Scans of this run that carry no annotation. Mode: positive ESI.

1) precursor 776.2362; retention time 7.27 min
73.0138, 7
149.0208, 8
167.0340, 15
223.0468, 28
224.0459, 6
225.0266, 12
281.0395, 14
284.9962, 25
285.9971, 11
297.0707, 9
299.0496, 47
300.0503, 14
301.0480, 7
341.0076, 8
355.0614, 100
356.0624, 30
357.0594, 19
359.0201, 35
360.0195, 18
361.0193, 10
371.0935, 26
372.0941, 13
373.0808, 8
415.0306, 7
429.0851, 23
430.0832, 8
431.0817, 8
445.1118, 6

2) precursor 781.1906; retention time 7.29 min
149.0225, 3
198.9556, 3
223.0466, 6
225.0276, 3
281.0389, 3
284.9972, 5
285.9960, 3
286.9942, 4
299.0500, 11
300.0535, 6
301.0493, 5
303.0078, 3
355.0601, 14
356.0625, 13
357.0609, 12
358.0572, 4
359.0220, 7
360.0189, 3
361.0205, 6
371.0953, 4
372.0942, 5
373.0908, 5
429.0835, 3
431.0784, 3
447.1140, 3
523.4716, 5
725.4348, 5
781.1905, 100

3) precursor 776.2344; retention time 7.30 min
149.0233, 11
167.0337, 10
223.0468, 24
224.0496, 13
225.0284, 12
266.9850, 11
281.0409, 17
284.9976, 26
286.0013, 7
297.0696, 11
299.0526, 47
300.0545, 17
301.0494, 9
341.0122, 6
355.0616, 100
356.0645, 40
357.0616, 34
359.0193, 49
360.0206, 9
361.0233, 13
371.0951, 34
372.0913, 13
373.0850, 10
416.0292, 6
429.0831, 19
437.1888, 5
445.1201, 12
446.1176, 8

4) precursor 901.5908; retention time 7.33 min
194.9835, 2
725.4347, 1
731.4806, 1
739.4531, 2
901.5912, 100

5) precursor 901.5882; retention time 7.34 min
194.9865, 2
725.4423, 1
731.4871, 2
739.4558, 1
901.5919, 100

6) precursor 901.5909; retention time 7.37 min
194.9838, 1
196.9829, 1
251.1153, 1
370.2594, 1
725.4397, 1
731.4859, 1
738.4417, 1
739.4476, 1
901.5906, 100

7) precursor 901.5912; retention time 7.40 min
194.9839, 4
725.4404, 1
731.4888, 1
737.4273, 1
739.4550, 2
901.5926, 100

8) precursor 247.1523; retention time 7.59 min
83.0284, 5
107.0338, 5
124.0614, 100
125.0655, 5
148.0643, 21
165.0932, 16

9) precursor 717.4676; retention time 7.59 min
194.9841, 100
283.2517, 15
311.2865, 5
497.2777, 39
498.2822, 8
523.4702, 17
524.4716, 9
717.4664, 20

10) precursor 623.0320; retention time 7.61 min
125.9654, 5
269.9237, 7
289.9315, 5
290.9150, 5
291.9260, 4
329.9480, 4
331.9443, 11
333.9411, 5
351.9494, 9
373.9577, 5
393.9632, 26
395.9593, 4
413.9706, 15
415.9680, 14
455.9833, 19
457.9787, 7
475.9896, 22
477.9855, 40
478.9805, 5
540.0048, 100
541.0073, 10
558.0155, 31
559.0178, 4
623.0315, 97

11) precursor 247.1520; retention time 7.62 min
107.0319, 7
124.0620, 100
125.0648, 5
148.0640, 25
165.0917, 12

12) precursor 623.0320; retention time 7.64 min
269.9244, 5
289.9312, 7
291.9279, 5
331.9445, 12
333.9404, 5
351.9511, 9
373.9576, 5
393.9650, 23
395.9586, 6
413.9705, 12
415.9660, 14
455.9837, 17
457.9781, 6
475.9889, 21
477.9857, 34
478.9872, 5
540.0047, 96
541.0070, 10
558.0150, 32
623.0322, 100

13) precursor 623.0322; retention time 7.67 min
289.9310, 8
290.9171, 4
331.9449, 13
351.9517, 9
353.9482, 5
373.9578, 4
393.9644, 22
413.9706, 14
415.9673, 16
455.9843, 20
457.9767, 6
475.9900, 20
477.9855, 43
478.9880, 5
540.0046, 100
541.0076, 10
558.0154, 33
623.0322, 100

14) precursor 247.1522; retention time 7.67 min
107.0316, 8
124.0611, 100
125.0660, 6
148.0642, 22
165.0921, 12
189.0933, 6

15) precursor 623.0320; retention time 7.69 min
269.9229, 4
289.9321, 6
290.9136, 5
291.9276, 5
331.9442, 14
351.9526, 10
353.9455, 4
393.9637, 23
395.9575, 4
413.9698, 14
415.9666, 12
455.9831, 22
457.9769, 6
475.9888, 25
477.9859, 38
540.0041, 100
541.0071, 10
558.0151, 31
623.0323, 86

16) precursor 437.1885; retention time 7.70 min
184.8690, 5
279.1431, 5
435.2024, 11
437.1900, 100

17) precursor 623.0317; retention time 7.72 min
125.9662, 4
287.9335, 5
289.9319, 6
291.9275, 4
329.9518, 5
331.9438, 12
351.9517, 8
353.9443, 4
373.9550, 4
393.9631, 22
395.9614, 4
413.9713, 15
415.9655, 13
455.9825, 20
457.9774, 6
475.9909, 19
477.9861, 38
540.0043, 100
541.0052, 9
558.0157, 32
623.0323, 88

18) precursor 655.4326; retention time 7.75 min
283.2493, 11
297.2670, 4
311.2843, 8
445.2672, 34
446.2728, 8
460.2909, 86
461.2991, 28
462.2972, 7
655.4332, 100

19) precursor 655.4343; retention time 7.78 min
255.1188, 5
283.2528, 10
311.2849, 13
417.2328, 4
445.2656, 26
446.2700, 6
460.2922, 100
461.2952, 34
462.2990, 6
655.4355, 89

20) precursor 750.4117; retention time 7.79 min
194.9843, 4
198.9532, 7
709.3824, 100
710.3866, 45
711.3815, 59
712.3818, 21

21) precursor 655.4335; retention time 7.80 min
269.2362, 4
283.2515, 8
311.2822, 11
443.2900, 5
445.2663, 34
446.2720, 9
460.2903, 100
461.2938, 32
462.2949, 6
655.4340, 100

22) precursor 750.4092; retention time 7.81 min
198.9566, 8
709.3806, 100
710.3843, 48
711.3810, 56
712.3836, 24

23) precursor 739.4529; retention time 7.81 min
194.9830, 4
196.9718, 3
198.9564, 74
199.9594, 4
216.9673, 11
287.1830, 5
437.1890, 4
475.2393, 14
497.2232, 8
509.4492, 4
523.4739, 3
735.5059, 3
737.3690, 4
737.4309, 8
739.4509, 100

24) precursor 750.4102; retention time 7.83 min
198.9567, 6
709.3821, 100
710.3876, 42
711.3820, 50
712.3860, 20
713.3855, 5

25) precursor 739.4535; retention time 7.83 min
198.9566, 54
216.9054, 3
216.9664, 12
287.1841, 6
423.1860, 3
437.1844, 6
475.2377, 9
497.2210, 7
518.4752, 4
665.4116, 4
736.5140, 3
737.4380, 8
739.4513, 100

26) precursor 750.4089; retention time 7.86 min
198.9562, 7
709.3809, 100
710.3854, 47
711.3816, 53
712.3855, 17

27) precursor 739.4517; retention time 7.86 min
64.9433, 4
158.9445, 3
198.9558, 57
216.9672, 15
287.1855, 3
401.2143, 3
423.1816, 5
475.2399, 7
497.2226, 8
662.5647, 3
737.4367, 3
739.4500, 100

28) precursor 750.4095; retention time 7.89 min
709.3826, 100
710.3843, 48
711.3820, 56
712.3845, 22
713.3896, 5

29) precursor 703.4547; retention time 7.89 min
194.9846, 100
195.9882, 5
355.0603, 8
356.0614, 4
509.4549, 16
510.4596, 10
645.3672, 74
646.3745, 30
703.4576, 23

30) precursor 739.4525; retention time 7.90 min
176.9708, 11
198.9559, 72
216.9648, 7
287.1837, 6
299.2495, 3
423.1987, 4
475.2355, 7
497.2183, 10
665.4140, 3
739.4516, 100

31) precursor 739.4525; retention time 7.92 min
198.9575, 60
216.9680, 6
253.0918, 3
287.1815, 5
437.1888, 4
475.2424, 15
497.2261, 6
498.2233, 3
645.3804, 4
662.5660, 5
663.5857, 4
737.4427, 3
739.4508, 100

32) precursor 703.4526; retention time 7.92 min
194.9842, 87
195.9865, 5
355.0593, 6
509.4555, 18
510.4642, 4
645.3683, 100
646.3727, 49
647.3748, 10
703.4512, 16

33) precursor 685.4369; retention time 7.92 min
196.9750, 4
198.9567, 9
283.2504, 6
297.2720, 6
311.2823, 24
371.0990, 4
510.4572, 8
682.6360, 11
683.3817, 7
683.4227, 6
683.5660, 4
685.4413, 100

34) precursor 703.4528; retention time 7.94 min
194.9842, 74
355.0615, 5
356.0604, 4
509.4532, 10
645.3685, 100
646.3744, 39
647.3741, 11
703.4542, 9

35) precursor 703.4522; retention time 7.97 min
194.9840, 69
195.9866, 4
228.1372, 5
299.0460, 5
355.0601, 4
509.4547, 14
510.4582, 5
645.3671, 100
646.3718, 38
647.3727, 7
703.4533, 14

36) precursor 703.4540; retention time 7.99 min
194.9837, 77
195.9887, 5
497.2733, 5
509.4525, 14
645.3681, 100
646.3721, 36
647.3762, 9
703.4523, 16

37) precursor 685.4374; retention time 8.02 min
80.9164, 5
158.9413, 6
194.9837, 4
283.2470, 5
297.2666, 10
298.2724, 4
311.2870, 13
398.3577, 5
510.4594, 11
682.4291, 4
682.6458, 8
683.3827, 7
683.6086, 7
683.6484, 8
685.4404, 100

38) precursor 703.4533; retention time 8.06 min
194.9846, 100
195.9874, 5
509.4540, 24
510.4573, 10
531.4355, 5
701.4279, 5
703.4526, 15

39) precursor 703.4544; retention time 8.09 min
194.9841, 100
226.9370, 4
509.4541, 23
510.4545, 11
703.4485, 19

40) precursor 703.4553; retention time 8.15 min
158.9419, 4
194.9844, 100
196.9904, 6
509.4519, 19
510.4591, 14
531.4321, 5
703.4537, 18

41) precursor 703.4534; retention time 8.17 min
158.9417, 4
194.9841, 100
195.9853, 5
509.4554, 14
510.4581, 8
531.4322, 6
703.4512, 15

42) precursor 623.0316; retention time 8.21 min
287.9377, 5
289.9314, 8
309.9390, 5
331.9445, 12
333.9405, 5
349.9540, 5
351.9511, 11
373.9546, 5
393.9633, 25
413.9713, 15
415.9675, 18
416.9554, 5
455.9811, 22
457.9816, 8
475.9908, 21
477.9868, 39
478.9833, 6
540.0051, 92
541.0073, 10
558.0135, 35
559.0114, 5
623.0325, 100

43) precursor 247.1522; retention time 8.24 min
107.0323, 6
124.0611, 100
125.0632, 4
148.0639, 18
165.0930, 11

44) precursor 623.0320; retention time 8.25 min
248.9665, 4
289.9293, 5
290.9143, 5
331.9452, 12
333.9398, 5
351.9482, 7
393.9649, 17
413.9696, 12
415.9670, 15
455.9816, 20
457.9785, 5
475.9886, 19
477.9863, 29
540.0045, 100
541.0090, 9
558.0162, 32
623.0320, 90

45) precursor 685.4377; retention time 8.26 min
311.2862, 1
685.4373, 100

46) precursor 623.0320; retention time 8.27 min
269.9243, 5
274.9201, 4
289.9309, 8
290.9166, 5
291.9298, 5
331.9451, 11
333.9424, 5
351.9522, 9
393.9634, 19
395.9626, 4
413.9692, 12
415.9666, 15
455.9814, 24
457.9809, 6
475.9882, 24
477.9865, 38
478.9876, 5
540.0054, 93
541.0048, 9
558.0190, 29
623.0325, 100

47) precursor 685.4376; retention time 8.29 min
685.4376, 100

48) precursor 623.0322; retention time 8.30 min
125.9666, 4
289.9329, 8
329.9456, 4
331.9444, 13
351.9507, 10
353.9477, 4
393.9620, 26
413.9709, 12
415.9673, 16
455.9823, 19
457.9825, 5
475.9910, 21
477.9863, 37
478.9904, 5
540.0036, 100
541.0059, 14
558.0144, 34
559.0164, 5
623.0319, 89

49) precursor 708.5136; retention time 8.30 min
194.9850, 8
439.1982, 15
440.2039, 5
495.2634, 95
496.2654, 31
497.2712, 7
551.3268, 100
552.3318, 38
553.3339, 5
607.3903, 94
608.3943, 50
609.3988, 11
663.4549, 55
664.4596, 35
665.4564, 9

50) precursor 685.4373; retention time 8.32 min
685.4374, 100

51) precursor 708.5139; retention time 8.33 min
439.1978, 17
495.2635, 96
496.2698, 24
551.3275, 100
552.3292, 38
553.3338, 6
607.3909, 93
608.3933, 46
609.3993, 9
663.4546, 60
664.4585, 30
665.4612, 10

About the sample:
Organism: Micrococcus sp.
Instrument: impact HD
Material: culture extract of skin isolate
Medium: TSB
Setting: human skin isolate
Extract: SPE HLB, 100% MeOH elution
Data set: Human Skin Microbiome Isolates
